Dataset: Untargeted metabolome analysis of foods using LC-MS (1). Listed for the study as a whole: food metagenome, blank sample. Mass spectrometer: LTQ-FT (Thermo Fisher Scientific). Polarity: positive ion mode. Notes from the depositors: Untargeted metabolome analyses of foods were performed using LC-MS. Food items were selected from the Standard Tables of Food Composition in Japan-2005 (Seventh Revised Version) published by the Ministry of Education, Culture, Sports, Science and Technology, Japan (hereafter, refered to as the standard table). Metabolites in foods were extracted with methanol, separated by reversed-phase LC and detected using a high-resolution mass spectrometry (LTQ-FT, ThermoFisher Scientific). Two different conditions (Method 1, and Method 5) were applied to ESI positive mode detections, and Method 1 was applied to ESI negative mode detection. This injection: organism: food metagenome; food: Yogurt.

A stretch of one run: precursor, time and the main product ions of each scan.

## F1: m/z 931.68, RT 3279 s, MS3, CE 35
893.879|1.000
866.152|0.443
676.786|0.392
446.014|0.370
465.906|0.364
700.925|0.349
848.455|0.345
832.048|0.341
490.454|0.326
739.695|0.303
781.614|0.295
887.656|0.284
769.673|0.278
809.838|0.266
795.589|0.257
461.644|0.245
736.947|0.245
823.357|0.242
367.588|0.172
730.019|0.144
886.953|0.143
860.977|0.140

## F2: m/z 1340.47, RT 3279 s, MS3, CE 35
999.194|1.000
1096.754|0.831
1020.269|0.824
649.788|0.663
1194.878|0.548
784.097|0.520
1124.649|0.481
1242.263|0.469
1110.803|0.458
1326.542|0.427
976.799|0.419
1137.370|0.418
1273.589|0.404
974.542|0.336
922.076|0.319
1189.767|0.317
1036.535|0.313
1133.990|0.310
801.345|0.303
1185.607|0.287
549.552|0.234
1020.964|0.219

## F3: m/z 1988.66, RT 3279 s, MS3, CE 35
1960.069|1.000
1886.515|0.809
1893.809|0.667
1942.574|0.419
1906.343|0.186
1935.840|0.172
1882.462|0.163
1955.072|0.131
1980.346|0.131
1983.370|0.112
1924.015|0.098
1830.805|0.092
1977.326|0.081
1826.065|0.081
1979.380|0.080
1945.012|0.068
1972.676|0.060
1900.704|0.059
1954.359|0.042
1881.243|0.042
1975.944|0.040
1986.285|0.036

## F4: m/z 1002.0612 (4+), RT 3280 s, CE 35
1866.203|1.000
1994.682|0.694
1982.158|0.651
1978.697|0.578
1965.986|0.555
1987.703|0.455
1991.360|0.438
1997.980|0.393
1907.770|0.357
1962.977|0.342
1931.118|0.300
1985.203|0.289
1972.455|0.245
1903.786|0.234
1999.517|0.230
1872.468|0.227
1855.422|0.222
1889.261|0.206
1950.046|0.188
894.183|0.182
1898.152|0.181
1886.010|0.175

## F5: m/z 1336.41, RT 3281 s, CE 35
1218.764|1.000
716.154|0.709
1266.570|0.646
1291.771|0.581
660.562|0.271
411.668|0.254
963.836|0.175
394.360|0.168
480.487|0.130
970.829|0.105

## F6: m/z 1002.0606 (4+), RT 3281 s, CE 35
1991.926|1.000
1891.510|0.581
1999.255|0.509
1953.676|0.394
1981.241|0.366
1965.941|0.299
1940.634|0.285
1939.504|0.271
1997.666|0.268
1851.207|0.259
1982.350|0.228
1958.734|0.224
1965.208|0.222
1957.156|0.196
1942.411|0.163
1984.736|0.121
1985.911|0.117
1979.593|0.102
920.135|0.087
707.295|0.052
1983.192|0.049
1932.432|0.049

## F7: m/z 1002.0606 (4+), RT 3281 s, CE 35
1980.489|1.000
1960.805|0.579
1968.277|0.315
1987.513|0.263
1984.426|0.259
1953.614|0.195
1965.426|0.116
1996.672|0.107
1997.986|0.098
1994.979|0.073
1983.016|0.059
1981.559|0.058
1795.205|0.054
1920.836|0.040
1878.256|0.037
1896.001|0.035
1978.578|0.033
1993.398|0.031
1998.621|0.030
1954.764|0.029
1972.308|0.028
1943.702|0.027

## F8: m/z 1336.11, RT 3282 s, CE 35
1317.711|1.000
1274.854|0.708
1309.639|0.552
1286.029|0.395
1076.476|0.268
1032.633|0.220
692.045|0.200
450.317|0.194

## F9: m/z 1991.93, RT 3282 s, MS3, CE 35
1989.184|1.000
1930.021|0.825
1983.003|0.799
1964.661|0.467
1825.335|0.460
1986.334|0.443
1932.560|0.295
1970.572|0.226
1883.073|0.219
1987.381|0.185
1981.991|0.180
1969.864|0.154
1903.431|0.148
1979.648|0.132
1925.549|0.125
1974.910|0.119
1963.329|0.102
1940.612|0.092
1904.706|0.079
1978.806|0.075
1943.579|0.074
1924.334|0.071

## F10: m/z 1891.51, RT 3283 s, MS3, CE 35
1827.815|1.000
1822.989|0.436
1781.233|0.433
1863.100|0.430
1845.727|0.368
1838.110|0.259
1857.573|0.224
1862.309|0.197
1810.166|0.167
1809.281|0.163
1884.262|0.161
1639.406|0.159
1840.225|0.156
1773.041|0.153
1779.358|0.146
1843.736|0.127
1874.623|0.094
1853.327|0.081
1830.401|0.079
1859.545|0.079
1854.497|0.065
1845.038|0.065

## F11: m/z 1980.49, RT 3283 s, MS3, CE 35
1976.791|1.000
1948.340|0.743
1909.185|0.562
1963.635|0.417
1886.860|0.288
1974.142|0.219
1938.053|0.194
1813.876|0.193
1959.419|0.192
1931.980|0.172
1907.157|0.151
1955.405|0.149
1777.418|0.102
1945.960|0.099
1978.717|0.096
1929.885|0.079
1971.049|0.075
1827.629|0.073
1662.899|0.067
1868.286|0.055
1934.506|0.055
1892.712|0.050

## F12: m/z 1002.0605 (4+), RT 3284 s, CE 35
1959.843|1.000
1979.374|0.173
1969.656|0.149
1986.626|0.099
1980.912|0.090
1976.898|0.089
1930.513|0.069
1777.785|0.065
1990.205|0.058
1894.010|0.051
1984.349|0.044
1985.198|0.043
1962.623|0.043
1936.416|0.042
1905.374|0.040
1934.504|0.036
1966.443|0.034
1853.293|0.033
1944.540|0.030
1942.157|0.030
1999.291|0.027
1953.731|0.025

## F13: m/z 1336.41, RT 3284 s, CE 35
1039.567|1.000
920.258|0.559
967.926|0.500
735.445|0.441
1032.616|0.357
1165.508|0.301
996.447|0.280
388.273|0.215
1227.002|0.206
1094.389|0.204

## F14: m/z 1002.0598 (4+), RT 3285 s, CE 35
1971.982|1.000
1983.961|0.355
1987.705|0.207
1975.588|0.159
1969.596|0.158
1994.505|0.079
1871.366|0.067
1970.839|0.062
1907.859|0.061
1873.994|0.058
1915.163|0.057
1995.175|0.055
1835.772|0.049
1817.083|0.046
1925.372|0.044
1954.895|0.039
1966.618|0.038
1224.027|0.037
1965.759|0.035
1883.109|0.034
1998.873|0.032
1978.776|0.030

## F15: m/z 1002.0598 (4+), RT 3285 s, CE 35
1938.386|1.000
969.372|0.833
968.140|0.655
1982.788|0.393
1960.170|0.312
1925.423|0.268
1970.684|0.255
1981.939|0.232
1886.280|0.198
1991.209|0.186
1183.603|0.179
1872.790|0.175
1032.523|0.150
1972.325|0.149
1039.452|0.144
956.929|0.132
1921.577|0.107
1996.505|0.101
1809.115|0.098
970.397|0.084
1184.234|0.083
1935.219|0.083

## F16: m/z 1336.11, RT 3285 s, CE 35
462.434|1.000
1013.410|0.854
1071.328|0.751
1311.165|0.488
1007.397|0.481
1080.665|0.444
1200.681|0.435
1212.754|0.232

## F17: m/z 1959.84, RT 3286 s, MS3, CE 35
1890.739|1.000
1938.466|0.430
1911.376|0.352
1264.254|0.334
1846.290|0.276
1908.444|0.254
1924.327|0.251
1871.137|0.240
1949.083|0.178
1877.558|0.166
1919.584|0.162
1861.631|0.144
1841.337|0.126
1931.601|0.115
1929.639|0.107
1740.399|0.098
1881.378|0.096
1879.981|0.086
1933.674|0.085
1927.237|0.079
1956.016|0.077
1855.996|0.076

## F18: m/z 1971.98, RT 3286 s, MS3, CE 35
1937.491|1.000
1913.097|0.854
1924.772|0.517
1964.601|0.402
1887.627|0.398
1804.465|0.381
1968.014|0.373
1927.877|0.368
1933.127|0.284
1945.258|0.283
1705.526|0.250
1934.263|0.190
1960.714|0.171
1916.151|0.170
1891.382|0.168
1662.156|0.159
1861.592|0.148
1880.823|0.137
1943.484|0.130
1850.431|0.118
1808.013|0.100
1827.933|0.097

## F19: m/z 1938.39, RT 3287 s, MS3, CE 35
1907.950|1.000
1935.311|0.783
1920.319|0.332
1892.621|0.273
1931.019|0.144
1890.294|0.141
1912.539|0.128
1927.152|0.095
1899.953|0.094
1866.110|0.094
1910.366|0.090
1917.401|0.089
1871.280|0.088
1915.871|0.075
1904.799|0.073
1926.498|0.071
1928.883|0.067
1764.759|0.065
1922.909|0.062
1887.895|0.053
1855.181|0.041
1886.655|0.040

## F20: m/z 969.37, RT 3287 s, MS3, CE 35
360.224|1.000
673.700|0.389

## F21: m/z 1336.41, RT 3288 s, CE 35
1259.171|1.000
1035.859|0.921
764.406|0.472
1214.207|0.467
1301.911|0.466
908.591|0.423
1138.874|0.377
984.839|0.276
710.641|0.268
560.425|0.255
391.126|0.166
1262.149|0.160
468.020|0.135
1277.314|0.133
1033.203|0.118
1174.416|0.073

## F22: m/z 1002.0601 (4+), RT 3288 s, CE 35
1983.941|1.000
1974.016|0.558
1971.273|0.408
1996.205|0.352
1983.192|0.287
1964.835|0.279
1989.503|0.265
1868.667|0.254
1947.677|0.228
1924.970|0.195
1977.290|0.178
1968.587|0.145
1834.631|0.141
1978.443|0.132
1878.385|0.130
1974.883|0.120
1923.273|0.109
1980.190|0.106
1999.473|0.100
1991.589|0.097
1931.597|0.096
1962.490|0.095

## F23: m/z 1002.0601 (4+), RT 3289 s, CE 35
1959.663|1.000
1905.717|0.824
1968.024|0.627
1981.327|0.511
1998.322|0.388
1933.621|0.306
1903.090|0.290
1964.004|0.238
1923.396|0.233
1958.472|0.197
1939.716|0.192
1996.721|0.119
1892.604|0.110
1989.537|0.109
1901.369|0.106
1995.162|0.106
1924.227|0.102
1847.909|0.089
1990.490|0.087
1970.560|0.084
1925.950|0.076
1973.319|0.072

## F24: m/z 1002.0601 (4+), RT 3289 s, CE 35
1986.087|1.000
1926.876|0.723
1985.080|0.691
1996.908|0.563
1904.682|0.472
1994.982|0.449
1999.708|0.448
1991.732|0.417
1955.457|0.411
1990.894|0.300
1922.651|0.198
1988.679|0.185
1908.649|0.158
1862.319|0.154
1902.062|0.129
1948.530|0.116
1978.341|0.107
1969.055|0.098
1707.179|0.087
984.874|0.084
1878.299|0.084
1998.476|0.080

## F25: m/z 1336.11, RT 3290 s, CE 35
1316.249|1.000
1313.788|0.944
988.460|0.769
1321.139|0.538
1047.963|0.257
1035.827|0.140
1259.156|0.132
1039.794|0.074
1054.193|0.066

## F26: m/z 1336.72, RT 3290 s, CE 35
1286.537|1.000
620.979|0.277
1039.338|0.276
1138.318|0.252
1196.368|0.225
992.206|0.143
1140.533|0.102
659.587|0.098
1305.688|0.096
912.427|0.082
874.140|0.076

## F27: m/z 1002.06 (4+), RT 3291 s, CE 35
1958.979|1.000
1948.261|0.448
1953.024|0.411
1979.371|0.347
1998.104|0.321
1864.686|0.312
1954.973|0.268
1995.089|0.192
1996.525|0.178
1993.713|0.165
1425.081|0.145
952.630|0.116
1941.311|0.109
1975.220|0.107
1990.955|0.105
1899.345|0.099
1999.930|0.098
1943.344|0.091
1952.140|0.085
1936.682|0.082
983.826|0.078
1891.029|0.076

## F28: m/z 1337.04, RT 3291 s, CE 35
1260.544|1.000
1039.838|0.840
1175.108|0.758
1192.655|0.750
1043.846|0.563
1033.417|0.521
1035.257|0.441
1186.248|0.395
1205.737|0.392
1147.943|0.387
1207.320|0.375
1230.763|0.294
1004.371|0.220
1319.469|0.219
1318.127|0.196
617.455|0.171

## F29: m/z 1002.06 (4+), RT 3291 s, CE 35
1999.847|1.000
1973.642|0.676
1947.189|0.653
1980.861|0.427
1977.594|0.311
1929.216|0.292
1861.311|0.285
1953.609|0.221
1942.983|0.199
1936.768|0.199
1926.923|0.193
1969.713|0.185
1987.421|0.180
1903.702|0.127
1946.429|0.121
1996.168|0.114
1848.006|0.108
1968.564|0.097
1971.700|0.085
1858.858|0.076
1902.292|0.075
1976.234|0.073

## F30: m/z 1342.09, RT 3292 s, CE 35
1322.182|1.000
1319.426|0.607
885.500|0.427
1287.625|0.367
696.816|0.265
1218.456|0.252
955.611|0.201
738.096|0.193
1091.609|0.189

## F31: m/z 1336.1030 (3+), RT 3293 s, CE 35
1995.568|1.000
1923.692|0.891
1939.669|0.682
1955.749|0.638
1996.274|0.612
1992.022|0.515
1922.006|0.491
1983.335|0.430
1994.581|0.414
1864.069|0.385
1981.265|0.267
1978.794|0.264
1904.244|0.223
1039.535|0.200
1964.786|0.149
1434.217|0.145
1891.428|0.145
1899.187|0.141
1783.279|0.141
1844.484|0.136
1903.198|0.136
1927.165|0.133

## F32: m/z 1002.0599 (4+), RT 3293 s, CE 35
969.531|1.000
968.030|0.388
1948.309|0.357
1879.042|0.201
1884.677|0.157
1970.385|0.142
1994.501|0.136
1982.273|0.130
1981.666|0.099
1957.755|0.094
1931.808|0.091
1995.385|0.089
1482.772|0.087
1236.157|0.081
1228.700|0.081
1032.621|0.071
1982.907|0.071
1961.215|0.070
947.615|0.069
1802.419|0.069
1484.214|0.068
1935.165|0.060

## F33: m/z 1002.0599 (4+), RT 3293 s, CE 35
1958.341|1.000
1966.001|0.896
1945.388|0.821
1925.931|0.620
1991.499|0.609
1977.583|0.262
1996.578|0.243
1994.016|0.206
1910.755|0.199
1940.266|0.196
1986.923|0.187
1988.244|0.184
1933.609|0.182
1974.388|0.133
1972.411|0.110
1760.692|0.092
1875.265|0.091
1986.191|0.090
1967.576|0.083
1943.844|0.079
1952.539|0.078
807.377|0.077

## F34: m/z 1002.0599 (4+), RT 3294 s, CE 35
969.781|1.000
1988.814|0.979
1989.937|0.875
968.358|0.413
1979.036|0.405
1971.986|0.192
965.736|0.171
1039.568|0.139
1935.909|0.132
1979.849|0.131
1033.644|0.129
1993.192|0.123
1184.427|0.121
1987.195|0.120
1918.464|0.114
1948.111|0.112
943.572|0.103
1950.185|0.091
1940.934|0.084
1933.127|0.081
963.063|0.078
1614.895|0.077

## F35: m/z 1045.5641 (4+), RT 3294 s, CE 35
1978.866|1.000
1885.315|0.257
1892.574|0.230
1967.959|0.203
1896.346|0.126
1898.546|0.074
1992.934|0.066
1916.279|0.056
1997.889|0.053
1903.296|0.049
1945.051|0.048
1977.003|0.038
1983.020|0.036
1974.730|0.034
1879.634|0.029
1947.488|0.025
1999.853|0.021

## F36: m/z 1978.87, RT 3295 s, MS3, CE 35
1935.254|1.000
1966.116|0.792
1957.912|0.701
1931.664|0.371
1966.907|0.310
1945.517|0.307
1974.156|0.195
1885.349|0.157
1784.697|0.156
1878.607|0.125
1952.885|0.124
1901.968|0.122
1959.699|0.116
1867.750|0.116
1969.335|0.113
1975.348|0.112
1874.084|0.112
1926.724|0.109
1951.551|0.087
1973.140|0.083
1929.304|0.081
1907.009|0.070

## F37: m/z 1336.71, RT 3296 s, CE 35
1039.761|1.000
933.801|0.502
1036.170|0.395
1318.760|0.317
1054.472|0.263
457.146|0.148

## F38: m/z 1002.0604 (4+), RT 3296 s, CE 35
969.456|1.000
1972.172|0.739
968.119|0.644
1949.998|0.422
1993.919|0.387
1973.838|0.345
1989.390|0.274
1967.689|0.252
1982.476|0.235
1931.825|0.224
1032.716|0.223
1968.882|0.200
1039.612|0.172
1184.110|0.164
908.551|0.157
1998.974|0.144
1900.312|0.140
1033.720|0.138
970.199|0.137
971.099|0.133
1912.959|0.127
742.910|0.126

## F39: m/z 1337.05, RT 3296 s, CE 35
1039.830|1.000
996.434|0.691
1040.811|0.646
1262.210|0.540
1071.920|0.455
1284.971|0.365
1041.802|0.294
1001.760|0.274
622.866|0.258
1033.959|0.247
953.506|0.232
970.090|0.153
865.578|0.143

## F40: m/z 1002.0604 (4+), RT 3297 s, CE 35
1988.553|1.000
1975.220|0.887
1873.585|0.388
1967.739|0.371
1997.613|0.305
1989.498|0.283
1948.582|0.269
1978.946|0.261
1913.286|0.193
1898.848|0.182
1987.328|0.177
1955.646|0.167
1862.230|0.160
1939.751|0.155
1939.019|0.143
1998.510|0.139
1962.881|0.134
1959.289|0.116
1983.549|0.115
1943.301|0.097
1970.242|0.093
1926.495|0.087

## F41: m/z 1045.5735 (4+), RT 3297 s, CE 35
1987.523|1.000
1996.614|0.765
1962.971|0.749
1980.274|0.709
1979.570|0.521
1920.620|0.496
1960.283|0.482
1950.742|0.456
1962.189|0.427
1954.120|0.273
1990.649|0.269
1966.051|0.212
1951.849|0.206
1953.454|0.205
1848.849|0.181
1985.188|0.169
1997.494|0.150
1934.418|0.144
1213.707|0.142
1923.763|0.142
1883.562|0.140
1946.612|0.134

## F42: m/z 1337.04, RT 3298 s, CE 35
1188.599|1.000
1164.290|0.774
1039.845|0.631
1283.964|0.319
1229.002|0.256
1040.666|0.252
1133.458|0.231
689.256|0.207
909.348|0.198
880.878|0.197
1041.567|0.168

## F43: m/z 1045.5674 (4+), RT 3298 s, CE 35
1993.558|1.000
1903.881|0.761
1982.897|0.667
1981.306|0.434
1933.666|0.410
1992.080|0.372
1996.789|0.361
1928.197|0.327
1971.253|0.259
1978.915|0.227
1898.813|0.194
1987.641|0.193
1262.156|0.139
1967.013|0.137
1967.954|0.132
1969.905|0.116
1001.868|0.115
711.411|0.113
990.835|0.104
1022.415|0.092
968.149|0.090
1975.315|0.089

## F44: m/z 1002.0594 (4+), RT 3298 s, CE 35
1921.345|1.000
1933.594|0.831
969.704|0.757
1973.174|0.582
968.337|0.531
1952.635|0.427
1931.163|0.352
1938.669|0.297
1969.270|0.282
969.062|0.273
1990.572|0.229
970.489|0.225
1032.730|0.200
1039.621|0.199
1936.916|0.195
1997.502|0.175
1918.385|0.166
1967.528|0.151
1961.675|0.145
1928.737|0.144
1943.240|0.128
1935.904|0.121

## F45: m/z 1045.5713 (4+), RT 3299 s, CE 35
1982.956|1.000
1957.427|0.478
1958.448|0.325
1970.702|0.266
1974.053|0.245
1149.326|0.235
1976.167|0.203
1890.584|0.173
1873.682|0.171
1899.144|0.169
967.958|0.166
1213.626|0.163
1995.598|0.156
1925.081|0.155
1924.028|0.151
1016.026|0.132
1927.309|0.132
1025.007|0.131
1987.823|0.128
1966.692|0.112
1887.238|0.101
1002.212|0.089

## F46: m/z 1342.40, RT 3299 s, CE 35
1321.797|1.000

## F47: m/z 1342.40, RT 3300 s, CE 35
1173.608|1.000
1333.959|0.760
1125.855|0.519
1312.909|0.363
1325.894|0.251
850.622|0.208
721.659|0.112

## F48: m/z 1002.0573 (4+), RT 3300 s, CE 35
1978.100|1.000
969.732|0.282
1982.980|0.259
968.721|0.219
1960.043|0.208
1979.776|0.166
1997.550|0.141
1983.879|0.097
1970.455|0.091
1950.046|0.090
1946.110|0.080
1941.538|0.078
1484.295|0.075
1032.725|0.067
1972.771|0.065
1993.419|0.055
1483.113|0.051
984.490|0.047
1039.543|0.045
970.868|0.045
1915.299|0.045
960.447|0.044

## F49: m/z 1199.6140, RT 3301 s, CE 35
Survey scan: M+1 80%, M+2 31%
735.387|1.000
1034.560|0.698
806.374|0.272
709.390|0.243
935.489|0.186
491.290|0.175
1181.679|0.084
570.316|0.078
1049.469|0.072
905.446|0.057
471.347|0.049
681.384|0.047
790.325|0.045
875.383|0.044
1180.902|0.036
638.469|0.035
567.135|0.034
708.293|0.032
1031.694|0.029
1006.495|0.029
1016.534|0.027
691.496|0.025

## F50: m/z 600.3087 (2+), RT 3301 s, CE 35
735.489|1.000
709.356|0.708
1034.494|0.707
465.142|0.532
491.354|0.385
1048.559|0.274
935.518|0.240
806.468|0.194
775.607|0.177
1049.636|0.169
534.412|0.164
517.795|0.141
394.060|0.127
874.511|0.120
437.259|0.111
295.091|0.103
664.537|0.089
590.536|0.082
551.391|0.073
647.430|0.071
875.431|0.068
776.670|0.066

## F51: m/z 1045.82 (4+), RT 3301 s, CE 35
1979.892|1.000
1971.864|0.679
1996.328|0.659
1959.077|0.655
1963.404|0.402
1971.196|0.377
1964.110|0.287
1881.192|0.264
1983.190|0.254
1944.939|0.237
1994.801|0.201
1993.794|0.163
1997.499|0.156
1953.828|0.145
1871.658|0.140
1929.785|0.133
1988.310|0.126
1952.603|0.119
1960.989|0.101
1223.046|0.092
1969.104|0.090
1905.696|0.090

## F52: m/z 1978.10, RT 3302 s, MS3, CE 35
1960.833|1.000
1904.323|0.234
1945.949|0.208
1975.788|0.206
1943.197|0.127
1973.185|0.078
1961.565|0.060
1975.141|0.058
1968.553|0.050
1952.278|0.043
1958.744|0.033
1940.659|0.027
1957.859|0.026
1972.423|0.026

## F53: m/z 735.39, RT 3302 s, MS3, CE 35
491.275|1.000
570.398|0.749
326.163|0.261
542.272|0.117
425.184|0.102
453.296|0.083
471.231|0.064
717.462|0.042
600.330|0.036
552.322|0.034
524.226|0.033
227.045|0.032
298.152|0.028

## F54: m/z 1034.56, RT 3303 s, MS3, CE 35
1006.634|1.000
963.656|0.645
1016.421|0.645
864.587|0.530
790.229|0.510
564.427|0.388
425.369|0.385
719.479|0.270
887.375|0.245
772.361|0.232
671.407|0.228
490.300|0.221
681.376|0.216
808.469|0.198
935.580|0.198
998.541|0.190
623.373|0.190
590.138|0.186
788.499|0.184
892.354|0.183
349.209|0.180
709.396|0.168

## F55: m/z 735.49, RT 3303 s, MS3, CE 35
491.325|1.000
570.455|0.936
471.445|0.296
326.099|0.244
425.269|0.172
717.273|0.139
552.543|0.122
699.635|0.089
542.363|0.088
453.290|0.073
482.582|0.063
308.499|0.055
638.694|0.055
470.354|0.040
227.013|0.037
618.164|0.025
473.136|0.023

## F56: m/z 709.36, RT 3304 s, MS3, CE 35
681.386|1.000
664.305|0.385
638.479|0.257
539.146|0.253
562.449|0.203
567.245|0.182
420.304|0.158
496.267|0.147
610.525|0.141
524.176|0.131
517.224|0.120
465.375|0.108
691.353|0.099
511.447|0.075
612.407|0.062
463.276|0.062
636.168|0.056
415.294|0.049
409.483|0.045
349.275|0.040
261.881|0.030
590.240|0.027

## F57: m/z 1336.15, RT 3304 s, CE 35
387.638|1.000
438.776|0.829

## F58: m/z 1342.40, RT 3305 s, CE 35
1277.621|1.000
1055.967|0.575
1107.933|0.196
1314.600|0.172
943.224|0.119
1313.887|0.097
1095.499|0.080
1152.818|0.063

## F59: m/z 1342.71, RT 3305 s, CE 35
1314.359|1.000
709.451|0.589
1109.949|0.328
1087.367|0.107
1214.623|0.073

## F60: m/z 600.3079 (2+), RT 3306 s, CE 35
735.456|1.000
1034.434|0.684
465.195|0.594
491.291|0.483
1049.578|0.438
709.473|0.431
1048.583|0.288
806.563|0.283
517.787|0.246
935.369|0.214
394.242|0.155
664.300|0.151
775.447|0.151
534.455|0.122
423.299|0.117
647.418|0.115
875.699|0.098
874.114|0.094
324.271|0.089
437.091|0.088
874.841|0.081
742.369|0.078

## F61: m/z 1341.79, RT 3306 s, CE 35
849.538|1.000
806.808|0.860

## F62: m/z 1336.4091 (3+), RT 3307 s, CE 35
1981.099|1.000
1978.136|0.350
1853.020|0.119
1943.946|0.117
1991.269|0.096
1987.221|0.088
1975.618|0.075
1919.553|0.074
1484.368|0.067
1958.291|0.062
1907.397|0.051
1936.524|0.050
1964.017|0.046
1946.476|0.041
1846.936|0.040
1770.590|0.039
1968.883|0.038
1868.903|0.035
1924.469|0.033
1970.662|0.032
1960.254|0.030
1966.744|0.030

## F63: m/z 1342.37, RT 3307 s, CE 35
1056.572|1.000
1288.553|0.815
903.927|0.598
1287.835|0.358
